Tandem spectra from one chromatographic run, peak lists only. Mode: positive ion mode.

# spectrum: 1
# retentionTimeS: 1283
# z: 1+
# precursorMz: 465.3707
| ProductMz | Abund [%] |
| ---: | ---: |
| 361.8831 | 100 |
| 409.1870 | 89 |
| 297.1620 | 84 |
| 405.2770 | 83 |
| 383.2110 | 73 |
| 71.0080 | 60 |
| 69.0031 | 56 |
| 97.1340 | 50 |
| 111.1380 | 48 |
| 82.9400 | 46 |

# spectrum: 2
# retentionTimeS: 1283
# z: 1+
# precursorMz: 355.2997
| ProductMz | Abund [%] |
| ---: | ---: |
| 285.0211 | 100 |
| 73.0621 | 77 |
| 91.0500 | 53 |
| 56.9361 | 32 |
| 268.9791 | 16 |
| 267.0401 | 11 |
| 337.3080 | 9 |
| 249.1441 | 9 |
| 187.0390 | 8 |
| 95.0910 | 7 |

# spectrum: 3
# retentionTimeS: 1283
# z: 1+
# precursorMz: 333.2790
| ProductMz | Abund [%] |
| ---: | ---: |
| 109.0311 | 100 |
| 81.0611 | 93 |
| 259.2580 | 92 |
| 305.2230 | 84 |
| 277.1100 | 82 |
| 197.0530 | 81 |
| 56.9870 | 70 |
| 135.0150 | 65 |
| 163.0430 | 62 |
| 291.1831 | 61 |

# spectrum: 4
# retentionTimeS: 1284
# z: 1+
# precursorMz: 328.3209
| ProductMz | Abund [%] |
| ---: | ---: |
| 239.0690 | 100 |
| 75.9920 | 94 |
| 221.0421 | 88 |
| 56.9781 | 73 |
| 73.9810 | 37 |
| 71.0641 | 37 |
| 224.9790 | 31 |
| 96.9950 | 29 |
| 85.0800 | 25 |
| 69.0360 | 23 |

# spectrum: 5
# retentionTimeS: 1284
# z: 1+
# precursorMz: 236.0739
| ProductMz | Abund [%] |
| ---: | ---: |
| 218.9790 | 100 |
| 141.0260 | 55 |
| 95.0050 | 52 |
| 56.9361 | 41 |
| 180.1541 | 27 |
| 104.0360 | 21 |
| 77.0631 | 13 |
| 105.0370 | 13 |
| 57.9821 | 12 |
| 133.0740 | 11 |

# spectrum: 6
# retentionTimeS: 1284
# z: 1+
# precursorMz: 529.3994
| ProductMz | Abund [%] |
| ---: | ---: |
| 184.0610 | 100 |
| 104.0630 | 76 |
| 512.4450 | 29 |
| 185.0491 | 26 |
| 105.0571 | 12 |
| 102.0800 | 7 |
| 474.2370 | 5 |
| 369.2950 | 5 |
| 86.0680 | 5 |
| 495.5120 | 5 |

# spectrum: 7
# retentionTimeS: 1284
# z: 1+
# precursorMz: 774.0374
| ProductMz | Abund [%] |
| ---: | ---: |
| 508.8890 | 100 |
| 576.9700 | 92 |
| 540.9130 | 87 |
| 713.9911 | 83 |
| 466.9510 | 77 |
| 310.1591 | 67 |
| 604.0980 | 59 |
| 225.0420 | 48 |
| 382.8221 | 47 |
| 481.8461 | 46 |

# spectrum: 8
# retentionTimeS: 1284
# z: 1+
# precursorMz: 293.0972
| ProductMz | Abund [%] |
| ---: | ---: |
| 123.0340 | 100 |
| 101.0780 | 59 |
| 149.0410 | 37 |
| 197.1390 | 16 |
| 56.9380 | 14 |
| 95.0810 | 13 |
| 71.0310 | 12 |
| 80.9600 | 11 |
| 275.1780 | 10 |
| 68.9911 | 10 |

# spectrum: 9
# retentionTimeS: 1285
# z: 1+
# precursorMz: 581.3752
| ProductMz | Abund [%] |
| ---: | ---: |
| 314.2971 | 100 |
| 564.4210 | 30 |
| 269.0540 | 10 |
| 231.1481 | 10 |
| 211.0750 | 5 |
| 411.1950 | 5 |
| 196.9741 | 5 |
| 329.2220 | 5 |

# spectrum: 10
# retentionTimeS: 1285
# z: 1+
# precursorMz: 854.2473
| ProductMz | Abund [%] |
| ---: | ---: |
| 358.0810 | 100 |
| 184.0580 | 93 |
| 355.9360 | 69 |
| 359.1130 | 63 |
| 360.9200 | 63 |
| 356.9500 | 52 |
| 355.2520 | 34 |
| 363.0060 | 31 |
| 357.2961 | 31 |
| 285.0021 | 29 |

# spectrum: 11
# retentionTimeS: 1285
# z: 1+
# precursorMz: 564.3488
| ProductMz | Abund [%] |
| ---: | ---: |
| 315.3680 | 100 |
| 314.3830 | 42 |
| 230.9550 | 7 |
| 211.0980 | 6 |
| 509.2800 | 6 |

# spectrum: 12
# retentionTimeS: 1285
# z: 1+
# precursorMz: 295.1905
| ProductMz | Abund [%] |
| ---: | ---: |
| 225.0210 | 100 |
| 57.0681 | 40 |
| 73.0140 | 23 |
| 91.0070 | 22 |
| 226.9760 | 13 |
| 95.0770 | 9 |
| 71.0110 | 9 |
| 81.0210 | 7 |
| 69.0451 | 7 |
| 109.0790 | 7 |

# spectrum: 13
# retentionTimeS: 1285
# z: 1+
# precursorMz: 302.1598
| ProductMz | Abund [%] |
| ---: | ---: |
| 99.0390 | 100 |
| 213.0340 | 15 |
| 102.0840 | 15 |
| 163.0160 | 7 |
| 141.0620 | 7 |
| 81.0310 | 6 |
| 109.0210 | 6 |
| 105.0700 | 5 |
| 106.9770 | 4 |
| 93.0230 | 4 |

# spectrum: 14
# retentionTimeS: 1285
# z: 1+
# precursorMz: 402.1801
| ProductMz | Abund [%] |
| ---: | ---: |
| 225.9731 | 100 |
| 296.1050 | 98 |
| 98.9930 | 98 |
| 225.0400 | 85 |
| 222.0790 | 76 |
| 240.1600 | 66 |
| 239.1650 | 59 |
| 221.0820 | 42 |
| 171.0901 | 41 |
| 165.0941 | 41 |

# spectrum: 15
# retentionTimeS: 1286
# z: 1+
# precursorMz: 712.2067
| ProductMz | Abund [%] |
| ---: | ---: |
| 119.0590 | 100 |
| 184.0711 | 41 |
| 647.4730 | 40 |
| 695.5360 | 29 |
| 583.3090 | 27 |
| 639.4850 | 24 |
| 591.2200 | 19 |
| 221.2341 | 18 |
| 133.1020 | 17 |
| 591.6600 | 14 |

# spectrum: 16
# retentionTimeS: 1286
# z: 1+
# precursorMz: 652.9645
| ProductMz | Abund [%] |
| ---: | ---: |
| 553.9610 | 100 |
| 581.3100 | 64 |
| 526.8980 | 46 |
| 511.9890 | 38 |
| 637.1591 | 34 |
| 469.8391 | 33 |
| 385.7190 | 26 |
| 525.1650 | 25 |
| 585.9321 | 20 |
| 468.8880 | 18 |

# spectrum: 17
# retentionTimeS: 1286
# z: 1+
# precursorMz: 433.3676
| ProductMz | Abund [%] |
| ---: | ---: |
| 167.0560 | 100 |
| 71.0670 | 78 |
| 148.9971 | 72 |
| 119.0711 | 63 |
| 56.9921 | 55 |
| 150.9711 | 47 |
| 97.0780 | 45 |
| 69.0411 | 35 |
| 120.1280 | 34 |
| 135.0530 | 32 |

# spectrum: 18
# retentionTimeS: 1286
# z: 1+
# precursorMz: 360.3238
| ProductMz | Abund [%] |
| ---: | ---: |
| 228.9411 | 100 |
| 279.1071 | 31 |
| 212.9920 | 27 |
| 295.1550 | 21 |
| 197.0150 | 14 |
| 214.8700 | 10 |
| 230.9510 | 9 |
| 305.0790 | 7 |
| 215.2420 | 6 |
| 210.9131 | 5 |

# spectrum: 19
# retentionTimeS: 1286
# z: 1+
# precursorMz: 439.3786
| ProductMz | Abund [%] |
| ---: | ---: |
| 341.3760 | 100 |
| 379.2910 | 25 |
| 340.3391 | 24 |
| 144.0980 | 18 |
| 383.1761 | 17 |
| 327.0201 | 9 |
| 95.0921 | 9 |
| 145.1751 | 8 |
| 284.2380 | 7 |
| 102.0380 | 7 |

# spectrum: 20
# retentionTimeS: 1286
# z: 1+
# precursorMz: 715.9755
| ProductMz | Abund [%] |
| ---: | ---: |
| 510.9290 | 100 |
| 468.8730 | 96 |
| 426.7791 | 91 |
| 384.7520 | 82 |
| 606.0270 | 67 |
| 578.9120 | 58 |
| 542.8890 | 54 |
| 399.8510 | 51 |
| 514.8721 | 51 |
| 220.1861 | 41 |

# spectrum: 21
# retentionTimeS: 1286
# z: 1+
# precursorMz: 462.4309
| ProductMz | Abund [%] |
| ---: | ---: |
| 358.9180 | 100 |
| 142.0110 | 39 |
| 429.0400 | 27 |
| 321.3250 | 24 |
| 341.0590 | 14 |
| 72.9790 | 13 |
| 149.0511 | 12 |
| 167.0570 | 9 |
| 91.0270 | 8 |
| 354.9820 | 7 |

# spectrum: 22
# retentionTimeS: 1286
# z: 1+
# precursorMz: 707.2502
| ProductMz | Abund [%] |
| ---: | ---: |
| 231.2451 | 100 |
| 230.2641 | 80 |
| 691.2900 | 42 |

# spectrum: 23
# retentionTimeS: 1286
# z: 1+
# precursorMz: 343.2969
| ProductMz | Abund [%] |
| ---: | ---: |
| 163.0561 | 100 |
| 104.9970 | 69 |
| 56.9681 | 50 |
| 72.9450 | 41 |
| 157.0240 | 29 |
| 71.1020 | 29 |
| 101.0640 | 29 |
| 123.0270 | 28 |
| 69.0170 | 27 |
| 97.0490 | 23 |

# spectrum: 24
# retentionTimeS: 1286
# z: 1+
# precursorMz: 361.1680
| ProductMz | Abund [%] |
| ---: | ---: |
| 228.9760 | 100 |
| 279.0861 | 29 |
| 213.0220 | 21 |
| 295.0651 | 20 |
| 214.9930 | 16 |
| 196.9821 | 12 |
| 297.1060 | 6 |
| 230.9670 | 5 |
| 281.0700 | 5 |
| 129.0230 | 4 |

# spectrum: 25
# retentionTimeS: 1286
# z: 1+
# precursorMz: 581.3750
| ProductMz | Abund [%] |
| ---: | ---: |
| 368.3690 | 100 |
| 315.3130 | 51 |
| 314.3020 | 29 |
| 565.4490 | 26 |
| 123.1050 | 15 |
| 311.2900 | 13 |
| 441.3160 | 8 |
| 196.9870 | 5 |
| 394.2870 | 4 |

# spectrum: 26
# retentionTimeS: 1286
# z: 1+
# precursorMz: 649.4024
| ProductMz | Abund [%] |
| ---: | ---: |
| 537.3071 | 100 |
| 481.2350 | 58 |
| 593.3801 | 36 |
| 425.1671 | 19 |
| 649.4070 | 15 |
| 184.0280 | 12 |
| 369.1171 | 4 |

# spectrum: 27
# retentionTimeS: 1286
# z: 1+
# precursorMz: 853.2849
| ProductMz | Abund [%] |
| ---: | ---: |
| 163.9900 | 100 |
| 355.0840 | 58 |
| 712.2280 | 38 |
| 357.1310 | 36 |
| 355.9930 | 22 |
| 359.0700 | 18 |
| 184.0390 | 17 |
| 358.0351 | 16 |
| 298.9211 | 16 |
| 430.0461 | 11 |

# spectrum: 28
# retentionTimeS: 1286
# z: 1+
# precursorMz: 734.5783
| ProductMz | Abund [%] |
| ---: | ---: |
| 555.5390 | 100 |
| 184.0771 | 63 |
| 537.4860 | 21 |
| 282.2780 | 17 |
| 554.5161 | 16 |
| 573.7501 | 15 |
| 573.4050 | 12 |
| 300.2570 | 8 |
| 265.2241 | 8 |
| 184.9780 | 5 |

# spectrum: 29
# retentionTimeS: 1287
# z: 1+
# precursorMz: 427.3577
| ProductMz | Abund [%] |
| ---: | ---: |
| 203.1830 | 100 |
| 139.0531 | 27 |
| 185.1431 | 23 |
| 71.0780 | 11 |

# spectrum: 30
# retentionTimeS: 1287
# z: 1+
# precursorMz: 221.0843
| ProductMz | Abund [%] |
| ---: | ---: |
| 148.9270 | 100 |
| 91.0870 | 19 |
| 73.0480 | 17 |
| 93.0691 | 9 |
| 176.9711 | 9 |
| 75.0240 | 8 |
| 83.0161 | 7 |
| 57.0140 | 7 |
| 121.1140 | 5 |
| 81.0291 | 5 |

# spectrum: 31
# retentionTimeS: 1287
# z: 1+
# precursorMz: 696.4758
| ProductMz | Abund [%] |
| ---: | ---: |
| 661.4720 | 100 |
| 640.4440 | 75 |
| 119.0711 | 53 |
| 584.3201 | 51 |
| 592.3560 | 49 |
| 648.4850 | 37 |
| 605.3881 | 37 |
| 536.3541 | 31 |
| 549.4180 | 31 |
| 493.2580 | 20 |

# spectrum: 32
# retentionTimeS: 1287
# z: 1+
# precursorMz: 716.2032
| ProductMz | Abund [%] |
| ---: | ---: |
| 510.9940 | 100 |
| 426.7100 | 72 |
| 468.8640 | 65 |
| 384.7060 | 61 |
| 220.0910 | 59 |
| 578.9191 | 52 |
| 356.7060 | 49 |
| 606.1120 | 43 |
| 542.8350 | 38 |
| 441.7531 | 38 |

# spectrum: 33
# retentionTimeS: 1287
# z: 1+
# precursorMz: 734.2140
| ProductMz | Abund [%] |
| ---: | ---: |
| 554.4880 | 100 |
| 210.1190 | 74 |
| 184.0741 | 40 |
| 572.5021 | 37 |
| 282.2300 | 27 |
| 536.4620 | 20 |
| 154.1150 | 11 |
| 555.0071 | 8 |
| 210.7770 | 7 |
| 264.0030 | 7 |

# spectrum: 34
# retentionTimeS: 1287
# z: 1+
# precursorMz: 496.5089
| ProductMz | Abund [%] |
| ---: | ---: |
| 183.9790 | 100 |
| 478.3800 | 16 |
| 86.1120 | 5 |
| 340.3590 | 4 |

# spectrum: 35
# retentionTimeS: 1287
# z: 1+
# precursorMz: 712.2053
| ProductMz | Abund [%] |
| ---: | ---: |
| 648.5410 | 100 |
| 592.4020 | 78 |
| 640.3641 | 68 |
| 184.0991 | 66 |
| 423.7750 | 61 |
| 696.3171 | 51 |
| 465.7640 | 47 |
| 640.6730 | 35 |
| 584.4580 | 33 |
| 528.2390 | 31 |

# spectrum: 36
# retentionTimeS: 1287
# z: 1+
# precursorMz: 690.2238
| ProductMz | Abund [%] |
| ---: | ---: |
| 231.2050 | 100 |
| 232.1640 | 88 |
| 230.2420 | 39 |

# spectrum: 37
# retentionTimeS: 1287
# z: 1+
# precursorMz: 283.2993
| ProductMz | Abund [%] |
| ---: | ---: |
| 142.0661 | 100 |
| 88.1001 | 39 |
| 54.9930 | 11 |

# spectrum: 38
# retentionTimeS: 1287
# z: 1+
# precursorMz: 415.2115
| ProductMz | Abund [%] |
| ---: | ---: |
| 119.0741 | 100 |
| 151.0040 | 80 |
| 120.0790 | 58 |
| 152.0361 | 32 |
| 191.0810 | 24 |
| 177.0260 | 20 |
| 205.0990 | 18 |
| 178.0600 | 14 |
| 192.0790 | 11 |
| 206.1430 | 11 |

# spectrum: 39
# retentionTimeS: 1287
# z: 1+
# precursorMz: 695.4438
| ProductMz | Abund [%] |
| ---: | ---: |
| 639.3981 | 100 |
| 583.3910 | 90 |
| 535.3041 | 61 |
| 591.4260 | 56 |
| 647.4250 | 44 |
| 471.1901 | 41 |
| 527.3110 | 30 |
| 479.2490 | 12 |
| 509.2570 | 12 |
| 347.1771 | 9 |

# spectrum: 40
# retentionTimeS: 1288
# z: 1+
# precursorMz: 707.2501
| ProductMz | Abund [%] |
| ---: | ---: |
| 231.2431 | 100 |
| 232.2760 | 77 |
| 692.2861 | 45 |
| 230.2041 | 43 |
| 692.8240 | 4 |

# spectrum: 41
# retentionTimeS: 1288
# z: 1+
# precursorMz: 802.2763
| ProductMz | Abund [%] |
| ---: | ---: |
| 184.0470 | 100 |
| 619.5240 | 12 |
| 263.2340 | 10 |
| 280.1980 | 9 |
| 95.0491 | 7 |
| 743.3670 | 5 |
| 306.2210 | 5 |
| 86.0721 | 5 |

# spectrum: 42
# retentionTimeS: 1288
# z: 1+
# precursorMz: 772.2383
| ProductMz | Abund [%] |
| ---: | ---: |
| 315.3060 | 100 |
| 316.2981 | 88 |
| 184.0650 | 85 |
| 489.7840 | 53 |
| 239.0500 | 42 |
| 490.1390 | 42 |
| 534.1260 | 42 |
| 225.0341 | 39 |
| 82.9980 | 33 |
| 221.1870 | 33 |

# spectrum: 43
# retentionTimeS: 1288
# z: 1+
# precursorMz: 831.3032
| ProductMz | Abund [%] |
| ---: | ---: |
| 184.1570 | 100 |
| 142.1651 | 38 |
| 185.0050 | 13 |
| 86.0521 | 5 |
| 645.3080 | 4 |

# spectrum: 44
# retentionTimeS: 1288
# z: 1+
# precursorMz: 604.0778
| ProductMz | Abund [%] |
| ---: | ---: |
| 126.0370 | 100 |
| 83.0400 | 57 |
| 455.9700 | 47 |
| 490.1860 | 43 |
| 533.9861 | 31 |
| 428.9221 | 23 |
| 427.7730 | 22 |
| 470.9961 | 21 |
| 470.5630 | 20 |
| 400.9460 | 17 |

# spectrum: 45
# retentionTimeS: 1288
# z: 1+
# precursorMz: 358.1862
| ProductMz | Abund [%] |
| ---: | ---: |
| 99.0090 | 100 |
| 100.0390 | 35 |
| 270.0651 | 15 |
| 54.9300 | 9 |
| 303.0470 | 7 |
| 341.2220 | 6 |
| 269.1541 | 6 |
| 56.9911 | 6 |
| 81.0070 | 5 |
| 91.1230 | 4 |

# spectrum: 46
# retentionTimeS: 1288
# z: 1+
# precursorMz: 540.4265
| ProductMz | Abund [%] |
| ---: | ---: |
| 340.3630 | 100 |
| 123.1370 | 13 |
| 283.2981 | 9 |
| 484.3661 | 7 |
| 366.3510 | 4 |

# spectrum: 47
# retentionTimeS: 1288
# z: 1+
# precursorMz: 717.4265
| ProductMz | Abund [%] |
| ---: | ---: |
| 670.4760 | 100 |
| 669.4190 | 68 |
| 184.1010 | 45 |
| 497.3161 | 13 |
| 687.4990 | 9 |
| 537.6791 | 7 |
| 259.3060 | 7 |
| 283.1240 | 7 |
| 258.9791 | 6 |
| 593.4210 | 6 |

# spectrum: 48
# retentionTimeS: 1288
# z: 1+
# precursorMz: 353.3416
| ProductMz | Abund [%] |
| ---: | ---: |
| 68.9911 | 100 |
| 56.9911 | 35 |
| 241.1810 | 17 |
| 297.1750 | 11 |
| 99.0591 | 8 |
| 185.0590 | 5 |
| 83.0780 | 5 |
| 97.0990 | 5 |
| 71.0010 | 5 |
| 285.3170 | 4 |

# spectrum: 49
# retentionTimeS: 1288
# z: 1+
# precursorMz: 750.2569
| ProductMz | Abund [%] |
| ---: | ---: |
| 231.1600 | 100 |
| 230.1620 | 94 |
| 691.3071 | 85 |
| 184.0640 | 80 |
| 340.3290 | 24 |
| 568.4401 | 21 |
| 146.8160 | 15 |
| 546.5041 | 14 |
| 232.1520 | 10 |
| 692.2980 | 9 |

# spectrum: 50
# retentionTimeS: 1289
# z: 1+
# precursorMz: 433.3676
| ProductMz | Abund [%] |
| ---: | ---: |
| 71.0171 | 100 |
| 166.9630 | 87 |
| 151.0551 | 79 |
| 56.9190 | 65 |
| 85.0840 | 59 |
| 122.9601 | 58 |
| 82.9661 | 54 |
| 168.0461 | 49 |
| 148.9460 | 41 |
| 68.9591 | 40 |

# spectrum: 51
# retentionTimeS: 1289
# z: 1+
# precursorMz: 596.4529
| ProductMz | Abund [%] |
| ---: | ---: |
| 464.4580 | 100 |
| 198.1550 | 31 |
| 312.1950 | 29 |
| 365.3290 | 27 |
| 123.1661 | 27 |
| 81.0480 | 25 |
| 179.9931 | 14 |
| 97.9770 | 13 |
| 267.3150 | 9 |
| 330.2440 | 8 |

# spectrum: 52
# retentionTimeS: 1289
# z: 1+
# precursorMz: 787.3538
| ProductMz | Abund [%] |
| ---: | ---: |
| 315.3430 | 100 |
| 310.2770 | 74 |
| 314.3650 | 56 |
| 771.3770 | 31 |
| 267.2110 | 19 |
| 184.0800 | 17 |
| 142.0721 | 16 |
| 95.0961 | 12 |
| 81.0141 | 12 |
| 109.0740 | 8 |

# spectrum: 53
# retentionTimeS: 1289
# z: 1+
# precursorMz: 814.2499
| ProductMz | Abund [%] |
| ---: | ---: |
| 184.0910 | 100 |
| 125.0070 | 99 |
| 554.6220 | 94 |
| 572.5560 | 65 |
| 536.5920 | 30 |
| 282.2070 | 25 |
| 336.1090 | 14 |
| 607.3750 | 13 |
| 500.8420 | 12 |
| 546.1860 | 11 |

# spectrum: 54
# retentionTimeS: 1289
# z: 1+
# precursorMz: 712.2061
| ProductMz | Abund [%] |
| ---: | ---: |
| 183.9840 | 100 |
| 508.8250 | 33 |
| 603.8860 | 33 |
| 382.7520 | 31 |
| 424.7810 | 25 |
| 540.9130 | 20 |
| 481.8170 | 14 |
| 576.8110 | 12 |
| 641.3381 | 11 |
| 589.9910 | 10 |

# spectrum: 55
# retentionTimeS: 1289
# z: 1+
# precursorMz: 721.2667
| ProductMz | Abund [%] |
| ---: | ---: |
| 184.0030 | 100 |
| 538.4761 | 79 |
| 662.5450 | 65 |
| 184.9780 | 21 |
| 185.9040 | 10 |
| 661.3760 | 9 |
| 86.0780 | 8 |
| 225.0681 | 8 |
| 516.4290 | 7 |
| 147.1650 | 7 |

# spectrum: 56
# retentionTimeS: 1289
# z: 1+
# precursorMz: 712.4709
| ProductMz | Abund [%] |
| ---: | ---: |
| 639.3560 | 100 |
| 583.3431 | 88 |
| 695.5030 | 66 |
| 647.4650 | 63 |
| 527.2811 | 58 |
| 591.3890 | 41 |
| 184.1770 | 38 |
| 509.3040 | 19 |
| 639.8270 | 17 |
| 535.4100 | 11 |

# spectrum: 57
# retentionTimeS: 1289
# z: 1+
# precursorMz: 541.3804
| ProductMz | Abund [%] |
| ---: | ---: |
| 485.3480 | 100 |
| 429.2961 | 20 |

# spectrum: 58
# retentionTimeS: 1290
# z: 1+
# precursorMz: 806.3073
| ProductMz | Abund [%] |
| ---: | ---: |
| 184.0941 | 100 |
| 185.0180 | 16 |
| 222.0580 | 12 |
| 551.3630 | 7 |
| 354.1471 | 7 |
| 142.0820 | 6 |
| 81.0830 | 6 |
| 341.1640 | 5 |
| 550.5090 | 4 |

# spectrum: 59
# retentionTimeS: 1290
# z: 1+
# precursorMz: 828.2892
| ProductMz | Abund [%] |
| ---: | ---: |
| 643.0860 | 100 |
| 184.0921 | 60 |
| 642.0920 | 58 |
| 571.0291 | 12 |
| 314.3291 | 9 |
| 137.0760 | 8 |
| 185.0700 | 7 |
| 613.1660 | 6 |
| 180.0150 | 5 |
| 86.1030 | 5 |

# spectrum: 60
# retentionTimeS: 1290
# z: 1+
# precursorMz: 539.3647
| ProductMz | Abund [%] |
| ---: | ---: |
| 483.3770 | 100 |
| 427.2690 | 21 |
| 301.0490 | 5 |

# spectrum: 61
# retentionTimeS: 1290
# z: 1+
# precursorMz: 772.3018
| ProductMz | Abund [%] |
| ---: | ---: |
| 316.3160 | 100 |
| 315.3021 | 86 |
| 490.0740 | 41 |
| 314.2940 | 39 |
| 184.0040 | 36 |
| 239.0810 | 15 |
| 533.9360 | 13 |
| 225.1070 | 9 |
| 83.0240 | 8 |
| 220.9810 | 8 |

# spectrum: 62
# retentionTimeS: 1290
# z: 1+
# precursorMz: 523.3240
| ProductMz | Abund [%] |
| ---: | ---: |
| 184.0690 | 100 |
| 463.3960 | 36 |
| 505.4001 | 30 |
| 185.0900 | 26 |
| 105.1010 | 18 |
| 467.1250 | 11 |
| 411.2050 | 11 |
| 365.1641 | 9 |
| 467.5110 | 7 |
| 86.0721 | 7 |

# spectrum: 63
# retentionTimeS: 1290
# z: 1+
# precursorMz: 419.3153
| ProductMz | Abund [%] |
| ---: | ---: |
| 71.0780 | 100 |
| 148.9250 | 97 |
| 171.0710 | 95 |
| 85.0951 | 71 |
| 151.0370 | 69 |
| 150.0360 | 65 |
| 172.1350 | 52 |
| 403.3130 | 36 |
| 125.0281 | 25 |
| 86.0570 | 24 |

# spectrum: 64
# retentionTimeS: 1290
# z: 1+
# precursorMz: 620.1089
| ProductMz | Abund [%] |
| ---: | ---: |
| 142.0540 | 100 |
| 81.0721 | 45 |
| 114.0611 | 21 |
| 99.0220 | 16 |
| 124.0090 | 10 |
| 79.0220 | 6 |
| 184.1220 | 6 |
| 106.9980 | 6 |
| 116.1421 | 6 |

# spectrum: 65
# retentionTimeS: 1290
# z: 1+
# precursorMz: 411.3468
| ProductMz | Abund [%] |
| ---: | ---: |
| 56.9771 | 100 |
| 327.1390 | 99 |
| 95.0611 | 85 |
| 85.0220 | 82 |
| 355.2480 | 81 |
| 73.9891 | 79 |
| 81.0900 | 66 |
| 83.0290 | 63 |
| 299.1610 | 50 |
| 111.0620 | 48 |

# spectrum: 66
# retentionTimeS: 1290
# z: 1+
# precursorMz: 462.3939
| ProductMz | Abund [%] |
| ---: | ---: |
| 359.0360 | 100 |
| 429.0830 | 33 |
| 341.0630 | 19 |
| 72.9950 | 15 |
| 91.1121 | 11 |
| 149.0480 | 11 |
| 355.0950 | 11 |
| 166.9380 | 9 |
| 445.2330 | 8 |
| 358.4250 | 7 |

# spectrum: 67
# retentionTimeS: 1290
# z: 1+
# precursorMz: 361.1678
| ProductMz | Abund [%] |
| ---: | ---: |
| 230.0550 | 100 |
| 228.9440 | 77 |
| 280.1690 | 43 |
| 296.0740 | 30 |
| 214.0520 | 26 |
| 215.1560 | 18 |
| 216.0600 | 15 |
| 213.0340 | 14 |
| 197.8870 | 13 |
| 294.9950 | 11 |

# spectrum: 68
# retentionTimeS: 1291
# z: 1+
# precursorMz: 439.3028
| ProductMz | Abund [%] |
| ---: | ---: |
| 341.3061 | 100 |
| 340.2870 | 28 |
| 144.0500 | 21 |
| 379.2340 | 16 |
| 284.2401 | 9 |
| 145.0791 | 8 |
| 126.0370 | 7 |
| 102.0591 | 7 |
| 383.3510 | 6 |
| 421.2280 | 6 |

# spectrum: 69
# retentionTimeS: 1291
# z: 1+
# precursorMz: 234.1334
| ProductMz | Abund [%] |
| ---: | ---: |
| 217.1490 | 100 |
| 173.0141 | 90 |
| 155.0170 | 55 |
| 111.0550 | 51 |
| 44.9171 | 24 |
| 54.9281 | 18 |
| 82.9470 | 17 |
| 56.9490 | 13 |
| 101.0461 | 11 |
| 70.9760 | 9 |

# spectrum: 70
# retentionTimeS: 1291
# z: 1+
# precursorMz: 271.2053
| ProductMz | Abund [%] |
| ---: | ---: |
| 56.9281 | 100 |
| 147.0571 | 74 |
| 109.1080 | 71 |
| 95.1000 | 54 |
| 189.2100 | 48 |
| 80.9120 | 46 |
| 68.9501 | 45 |
| 83.0531 | 44 |
| 229.0310 | 43 |
| 123.0250 | 42 |

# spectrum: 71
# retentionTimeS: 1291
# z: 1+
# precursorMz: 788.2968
| ProductMz | Abund [%] |
| ---: | ---: |
| 315.2570 | 100 |
| 314.3280 | 60 |
| 310.3521 | 46 |
| 771.3530 | 30 |
| 142.0240 | 22 |
| 267.2470 | 16 |
| 184.0260 | 13 |
| 81.0250 | 13 |
| 97.0601 | 6 |
| 109.1451 | 5 |

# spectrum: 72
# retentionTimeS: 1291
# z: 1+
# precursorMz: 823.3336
| ProductMz | Abund [%] |
| ---: | ---: |
| 184.1480 | 100 |
| 141.9900 | 54 |
| 143.0280 | 14 |
| 489.9771 | 14 |
| 591.0220 | 13 |
| 641.5150 | 12 |
| 114.1321 | 12 |
| 491.1240 | 12 |
| 99.0721 | 11 |
| 86.1231 | 10 |

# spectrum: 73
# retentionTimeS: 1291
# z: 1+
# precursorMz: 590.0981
| ProductMz | Abund [%] |
| ---: | ---: |
| 130.1001 | 100 |
| 490.0360 | 86 |
| 533.9930 | 38 |
| 73.9830 | 29 |
| 86.0360 | 21 |
| 69.0521 | 19 |
| 357.7401 | 5 |
| 546.0940 | 5 |
| 112.0460 | 4 |

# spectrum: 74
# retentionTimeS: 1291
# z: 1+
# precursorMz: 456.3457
| ProductMz | Abund [%] |
| ---: | ---: |
| 315.3441 | 100 |
| 314.3590 | 25 |
| 401.2940 | 7 |

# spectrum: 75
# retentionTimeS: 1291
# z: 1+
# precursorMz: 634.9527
| ProductMz | Abund [%] |
| ---: | ---: |
| 468.8070 | 100 |
| 384.7630 | 84 |
| 553.0480 | 76 |
| 426.7630 | 55 |
| 399.6920 | 39 |
| 526.0460 | 38 |
| 356.7420 | 38 |
| 511.0561 | 36 |
| 427.1050 | 36 |
| 510.7470 | 30 |

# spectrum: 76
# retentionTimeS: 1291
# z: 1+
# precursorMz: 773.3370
| ProductMz | Abund [%] |
| ---: | ---: |
| 184.0520 | 100 |
| 756.4401 | 90 |
| 314.2661 | 81 |
| 316.3651 | 52 |
| 315.3240 | 31 |
| 317.3720 | 28 |
| 489.9320 | 27 |
| 239.1110 | 22 |
| 295.1740 | 19 |
| 534.9000 | 19 |

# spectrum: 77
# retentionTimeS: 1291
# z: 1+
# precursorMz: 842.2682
| ProductMz | Abund [%] |
| ---: | ---: |
| 184.0930 | 100 |
| 119.0851 | 34 |
| 616.0270 | 13 |
| 262.2161 | 11 |
| 285.9700 | 11 |
| 120.0660 | 10 |
| 726.0960 | 10 |
| 286.3470 | 10 |
| 428.4141 | 9 |
| 291.2290 | 8 |

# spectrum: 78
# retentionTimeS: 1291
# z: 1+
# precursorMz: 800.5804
| ProductMz | Abund [%] |
| ---: | ---: |
| 184.0661 | 100 |
| 617.4890 | 22 |
| 599.9630 | 14 |
| 600.3060 | 10 |
| 86.0730 | 7 |
| 741.5140 | 7 |

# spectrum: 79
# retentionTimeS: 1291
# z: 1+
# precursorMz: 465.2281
| ProductMz | Abund [%] |
| ---: | ---: |
| 409.3441 | 100 |
| 184.0540 | 81 |
| 447.4250 | 22 |
| 361.0570 | 21 |
| 432.0610 | 19 |
| 353.2570 | 18 |
| 362.1211 | 15 |
| 383.3610 | 15 |
| 405.2791 | 13 |
| 81.0930 | 12 |

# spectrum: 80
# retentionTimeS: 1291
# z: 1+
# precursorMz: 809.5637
| ProductMz | Abund [%] |
| ---: | ---: |
| 184.0271 | 100 |
| 184.9530 | 21 |
| 186.0130 | 12 |
| 86.0171 | 6 |

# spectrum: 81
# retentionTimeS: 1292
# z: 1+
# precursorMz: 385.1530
| ProductMz | Abund [%] |
| ---: | ---: |
| 226.9480 | 100 |
| 224.9900 | 63 |
| 241.0250 | 49 |
| 301.0640 | 47 |
| 358.8180 | 33 |
| 223.0901 | 30 |
| 331.0070 | 30 |
| 297.1230 | 28 |
| 149.0160 | 25 |
| 239.1571 | 24 |

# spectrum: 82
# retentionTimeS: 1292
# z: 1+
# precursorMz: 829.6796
| ProductMz | Abund [%] |
| ---: | ---: |
| 184.0320 | 100 |
| 643.1380 | 17 |
| 642.1281 | 13 |
| 185.0670 | 12 |
| 86.0820 | 5 |

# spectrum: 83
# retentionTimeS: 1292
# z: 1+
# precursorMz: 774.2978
| ProductMz | Abund [%] |
| ---: | ---: |
| 184.0950 | 100 |
| 310.1770 | 23 |
| 757.3600 | 21 |
| 239.0910 | 19 |
| 314.2810 | 18 |
| 509.0570 | 14 |
| 591.3030 | 14 |
| 713.9781 | 12 |
| 512.9480 | 11 |
| 225.0070 | 11 |

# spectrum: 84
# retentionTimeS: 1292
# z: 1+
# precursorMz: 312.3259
| ProductMz | Abund [%] |
| ---: | ---: |
| 239.9971 | 100 |
| 222.0540 | 75 |
| 56.9190 | 74 |
| 221.1040 | 42 |
| 225.1390 | 32 |
| 225.9410 | 29 |
| 239.0790 | 26 |
| 249.1400 | 25 |
| 165.0771 | 20 |
| 70.9760 | 18 |

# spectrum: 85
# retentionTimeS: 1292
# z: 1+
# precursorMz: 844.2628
| ProductMz | Abund [%] |
| ---: | ---: |
| 184.0390 | 100 |
| 572.0681 | 30 |
| 74.0790 | 28 |
| 86.1150 | 19 |
| 119.0421 | 18 |
| 310.1261 | 16 |
| 724.1841 | 14 |
| 276.9900 | 13 |
| 684.0960 | 12 |
| 672.0600 | 11 |

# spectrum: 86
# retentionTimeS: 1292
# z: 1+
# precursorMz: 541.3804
| ProductMz | Abund [%] |
| ---: | ---: |
| 486.3590 | 100 |
| 430.2981 | 16 |
| 485.3580 | 14 |
| 429.2940 | 6 |

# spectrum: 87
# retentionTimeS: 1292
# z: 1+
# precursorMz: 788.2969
| ProductMz | Abund [%] |
| ---: | ---: |
| 311.2680 | 100 |
| 316.2950 | 91 |
| 315.3151 | 71 |
| 268.2370 | 60 |
| 184.0060 | 55 |
| 310.2790 | 52 |
| 142.0590 | 40 |
| 267.2550 | 38 |
| 95.0540 | 33 |
| 772.3720 | 25 |

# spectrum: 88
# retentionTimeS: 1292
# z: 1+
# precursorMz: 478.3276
| ProductMz | Abund [%] |
| ---: | ---: |
| 371.0830 | 100 |
| 297.1150 | 76 |
| 301.0600 | 72 |
| 226.9971 | 69 |
| 239.0110 | 68 |
| 224.9860 | 65 |
| 223.0810 | 52 |
| 148.9640 | 49 |
| 299.0121 | 48 |
| 241.0950 | 47 |

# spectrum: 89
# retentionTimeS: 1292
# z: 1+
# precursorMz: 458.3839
| ProductMz | Abund [%] |
| ---: | ---: |
| 316.2961 | 100 |
| 127.0600 | 97 |
| 315.2490 | 56 |
| 181.1260 | 35 |
| 308.2740 | 32 |
| 203.0830 | 26 |
| 199.0900 | 23 |
| 402.2260 | 20 |
| 153.0470 | 18 |
| 109.0141 | 16 |

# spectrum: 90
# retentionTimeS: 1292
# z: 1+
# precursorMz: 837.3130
| ProductMz | Abund [%] |
| ---: | ---: |
| 184.1550 | 100 |
| 265.1390 | 62 |
| 490.0120 | 59 |
| 95.1180 | 53 |
| 112.0260 | 50 |
| 97.0750 | 46 |
| 126.1091 | 41 |
| 195.8860 | 40 |
| 80.9361 | 39 |
| 356.0181 | 36 |

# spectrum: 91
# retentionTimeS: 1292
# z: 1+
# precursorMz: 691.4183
| ProductMz | Abund [%] |
| ---: | ---: |
| 231.2141 | 100 |
| 230.1931 | 76 |
| 184.0251 | 31 |
| 231.7480 | 5 |
| 229.8400 | 4 |

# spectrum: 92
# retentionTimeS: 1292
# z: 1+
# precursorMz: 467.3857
| ProductMz | Abund [%] |
| ---: | ---: |
| 368.3110 | 100 |
| 184.0331 | 37 |
| 104.0450 | 19 |
| 88.9790 | 19 |
| 451.2800 | 18 |
| 154.1020 | 14 |
| 133.1691 | 14 |
| 283.0720 | 14 |
| 56.9840 | 13 |
| 98.1141 | 12 |

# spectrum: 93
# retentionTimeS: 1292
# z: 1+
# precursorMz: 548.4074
| ProductMz | Abund [%] |
| ---: | ---: |
| 376.3420 | 100 |
| 394.4171 | 73 |
| 530.4221 | 52 |
| 419.1570 | 28 |
| 184.1001 | 27 |
| 210.1420 | 12 |
| 103.9991 | 11 |
| 363.1860 | 9 |
| 495.5061 | 9 |
| 475.1840 | 9 |

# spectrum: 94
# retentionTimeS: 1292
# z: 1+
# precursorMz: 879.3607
| ProductMz | Abund [%] |
| ---: | ---: |
| 184.1060 | 100 |
| 74.0960 | 59 |
| 282.9951 | 20 |
| 184.9361 | 19 |
| 264.1320 | 8 |
| 87.0521 | 7 |
| 569.4430 | 6 |
| 541.4560 | 6 |
| 500.8121 | 6 |
| 86.1120 | 6 |

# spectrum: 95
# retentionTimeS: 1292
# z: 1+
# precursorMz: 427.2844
| ProductMz | Abund [%] |
| ---: | ---: |
| 203.1001 | 100 |
| 139.1360 | 30 |
| 185.0910 | 28 |
| 71.0551 | 15 |
| 121.1480 | 13 |
| 57.0221 | 12 |

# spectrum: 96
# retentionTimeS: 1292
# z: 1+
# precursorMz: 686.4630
| ProductMz | Abund [%] |
| ---: | ---: |
| 132.9731 | 100 |
| 184.0830 | 55 |
| 571.6041 | 41 |
| 686.4691 | 20 |
| 517.3200 | 15 |
| 359.0040 | 12 |
| 431.1240 | 11 |
| 360.9080 | 11 |
| 279.1410 | 11 |
| 111.0400 | 9 |

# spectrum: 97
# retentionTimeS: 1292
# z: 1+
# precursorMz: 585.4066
| ProductMz | Abund [%] |
| ---: | ---: |
| 473.3050 | 100 |
| 529.3470 | 67 |
| 417.2400 | 20 |

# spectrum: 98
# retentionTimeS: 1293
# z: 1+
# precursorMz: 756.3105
| ProductMz | Abund [%] |
| ---: | ---: |
| 314.3680 | 100 |
| 184.1490 | 56 |
| 571.6360 | 27 |
| 738.3320 | 20 |
| 85.0750 | 5 |
| 86.0841 | 4 |

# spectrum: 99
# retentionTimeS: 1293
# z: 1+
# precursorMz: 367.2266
| ProductMz | Abund [%] |
| ---: | ---: |
| 367.2281 | 100 |
| 197.0470 | 54 |
| 311.1650 | 18 |
| 349.2390 | 16 |
| 56.9410 | 15 |
| 255.1340 | 8 |
| 339.2380 | 7 |
| 237.1051 | 5 |
| 293.1950 | 4 |
| 283.1150 | 4 |

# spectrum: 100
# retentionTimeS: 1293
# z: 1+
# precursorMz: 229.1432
| ProductMz | Abund [%] |
| ---: | ---: |
| 100.0620 | 100 |
| 69.0011 | 26 |
| 108.0950 | 26 |
| 114.0520 | 20 |
| 54.9740 | 20 |
| 115.0290 | 14 |
| 150.9250 | 13 |
| 109.0830 | 11 |
| 101.0831 | 8 |
| 87.9970 | 7 |

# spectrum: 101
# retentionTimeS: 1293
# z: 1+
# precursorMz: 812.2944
| ProductMz | Abund [%] |
| ---: | ---: |
| 184.0201 | 100 |
| 314.3290 | 64 |
| 414.1250 | 9 |
| 752.3530 | 9 |
| 794.4901 | 8 |
| 413.4700 | 6 |
| 770.1940 | 6 |
| 185.0761 | 5 |
| 149.1281 | 5 |
| 626.2900 | 5 |

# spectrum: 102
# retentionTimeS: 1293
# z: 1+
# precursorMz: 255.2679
| ProductMz | Abund [%] |
| ---: | ---: |
| 68.9970 | 100 |
| 56.9160 | 85 |
| 54.9880 | 78 |
| 199.1611 | 71 |
| 83.0710 | 64 |
| 171.0870 | 42 |
| 94.9990 | 41 |
| 97.0850 | 40 |
| 195.1320 | 38 |
| 123.0630 | 33 |

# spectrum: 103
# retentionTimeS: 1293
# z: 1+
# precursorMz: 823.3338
| ProductMz | Abund [%] |
| ---: | ---: |
| 184.0590 | 100 |
| 642.5801 | 76 |
| 766.6430 | 27 |
| 142.0790 | 11 |
| 185.0080 | 11 |
| 807.6180 | 8 |
| 147.0090 | 4 |
| 407.2690 | 4 |

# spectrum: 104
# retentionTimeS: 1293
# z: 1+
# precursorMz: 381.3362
| ProductMz | Abund [%] |
| ---: | ---: |
| 111.0240 | 100 |
| 101.1171 | 85 |
| 83.0581 | 39 |
| 129.0450 | 37 |
| 95.0930 | 30 |
| 54.9711 | 30 |
| 56.9771 | 27 |
| 68.9880 | 24 |
| 71.1011 | 22 |
| 97.0741 | 21 |

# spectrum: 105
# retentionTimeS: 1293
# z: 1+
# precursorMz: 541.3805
| ProductMz | Abund [%] |
| ---: | ---: |
| 487.3841 | 100 |
| 486.3781 | 22 |
| 431.3040 | 18 |
| 430.1790 | 6 |

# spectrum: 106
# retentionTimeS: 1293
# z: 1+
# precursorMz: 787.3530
| ProductMz | Abund [%] |
| ---: | ---: |
| 268.2040 | 100 |
| 311.3030 | 85 |
| 267.1750 | 74 |
| 310.3430 | 44 |
| 197.0850 | 18 |
| 184.0741 | 18 |
| 95.0711 | 18 |
| 109.1500 | 14 |
| 316.3610 | 14 |
| 81.0370 | 14 |

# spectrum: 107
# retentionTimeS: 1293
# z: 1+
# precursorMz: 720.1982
| ProductMz | Abund [%] |
| ---: | ---: |
| 184.0690 | 100 |
| 196.0840 | 30 |
| 185.0921 | 15 |

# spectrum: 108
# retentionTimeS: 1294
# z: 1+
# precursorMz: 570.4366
| ProductMz | Abund [%] |
| ---: | ---: |
| 283.2461 | 100 |
| 124.0950 | 56 |
| 356.2860 | 42 |
| 288.2111 | 40 |
| 123.1200 | 21 |
| 256.0630 | 17 |
| 81.0380 | 15 |
| 89.0850 | 13 |
| 109.1251 | 12 |
| 272.2550 | 11 |

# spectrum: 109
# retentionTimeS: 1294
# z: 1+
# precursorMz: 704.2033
| ProductMz | Abund [%] |
| ---: | ---: |
| 226.1151 | 100 |
| 95.0870 | 86 |
| 208.2000 | 65 |
| 184.0840 | 61 |
| 109.1460 | 60 |
| 81.0790 | 37 |
| 83.0890 | 33 |
| 182.1091 | 25 |
| 123.1010 | 20 |
| 66.8970 | 18 |

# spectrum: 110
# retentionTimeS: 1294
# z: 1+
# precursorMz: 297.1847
| ProductMz | Abund [%] |
| ---: | ---: |
| 227.0491 | 100 |
| 56.9691 | 100 |
| 297.1810 | 69 |
| 54.8910 | 36 |
| 224.9521 | 36 |
| 69.0270 | 33 |
| 91.0000 | 25 |
| 72.9570 | 25 |
| 81.0580 | 24 |
| 83.0880 | 22 |

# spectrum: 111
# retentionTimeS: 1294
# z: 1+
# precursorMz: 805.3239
| ProductMz | Abund [%] |
| ---: | ---: |
| 310.2990 | 100 |
| 267.2820 | 99 |
| 184.1250 | 27 |
| 197.1301 | 10 |
| 95.1221 | 7 |
| 109.1180 | 6 |
| 266.3070 | 6 |
| 292.2520 | 4 |
| 123.1441 | 4 |

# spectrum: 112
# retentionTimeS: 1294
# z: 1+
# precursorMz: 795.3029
| ProductMz | Abund [%] |
| ---: | ---: |
| 490.0001 | 100 |
| 184.0230 | 37 |
| 534.1000 | 29 |
| 533.7670 | 16 |
| 100.0550 | 13 |
| 185.0540 | 11 |
| 84.9931 | 10 |
| 71.0280 | 10 |
| 276.1290 | 9 |
| 97.0701 | 9 |

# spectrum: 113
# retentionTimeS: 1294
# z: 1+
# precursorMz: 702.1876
| ProductMz | Abund [%] |
| ---: | ---: |
| 184.0800 | 100 |
| 206.1420 | 38 |
| 224.0031 | 22 |
| 355.1900 | 16 |
| 81.0480 | 13 |
| 106.9660 | 9 |
| 163.1991 | 9 |
| 489.8520 | 8 |
| 95.0220 | 6 |
| 533.9280 | 6 |

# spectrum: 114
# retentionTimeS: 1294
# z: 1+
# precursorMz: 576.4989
| ProductMz | Abund [%] |
| ---: | ---: |
| 520.2280 | 100 |
| 464.2330 | 56 |
| 184.0740 | 24 |
| 95.1080 | 17 |
| 559.5231 | 17 |
| 519.3660 | 15 |
| 81.0450 | 15 |
| 122.9560 | 14 |
| 541.6271 | 11 |
| 83.0430 | 10 |

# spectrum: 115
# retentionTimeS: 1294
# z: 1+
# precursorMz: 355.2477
| ProductMz | Abund [%] |
| ---: | ---: |
| 187.0461 | 100 |
| 285.0261 | 64 |
| 73.0041 | 42 |
| 91.0470 | 41 |
| 56.9720 | 34 |
| 267.1410 | 10 |
| 95.0901 | 9 |
| 249.1691 | 8 |
| 97.1040 | 8 |
| 85.0640 | 8 |

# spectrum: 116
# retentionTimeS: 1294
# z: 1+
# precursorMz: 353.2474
| ProductMz | Abund [%] |
| ---: | ---: |
| 56.9871 | 100 |
| 241.1300 | 47 |
| 297.2520 | 37 |
| 69.0480 | 37 |
| 185.1000 | 25 |
| 98.9960 | 24 |
| 149.0510 | 19 |
| 101.0190 | 19 |
| 109.1320 | 18 |
| 95.0720 | 17 |

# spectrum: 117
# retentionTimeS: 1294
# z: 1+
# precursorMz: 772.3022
| ProductMz | Abund [%] |
| ---: | ---: |
| 490.0940 | 100 |
| 490.9810 | 79 |
| 534.0950 | 35 |
| 269.2701 | 26 |
| 69.0301 | 24 |
| 295.2550 | 24 |
| 535.1310 | 21 |
| 97.0410 | 19 |
| 184.0690 | 17 |
| 82.9760 | 17 |

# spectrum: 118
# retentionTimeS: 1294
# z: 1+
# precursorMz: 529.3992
| ProductMz | Abund [%] |
| ---: | ---: |
| 184.0681 | 100 |
| 104.1051 | 80 |
| 511.4561 | 20 |
| 473.3520 | 6 |
| 86.0741 | 5 |
| 346.3150 | 4 |

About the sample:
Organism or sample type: Homo sapiens
MS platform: Orbitrap Eclipse
Sample: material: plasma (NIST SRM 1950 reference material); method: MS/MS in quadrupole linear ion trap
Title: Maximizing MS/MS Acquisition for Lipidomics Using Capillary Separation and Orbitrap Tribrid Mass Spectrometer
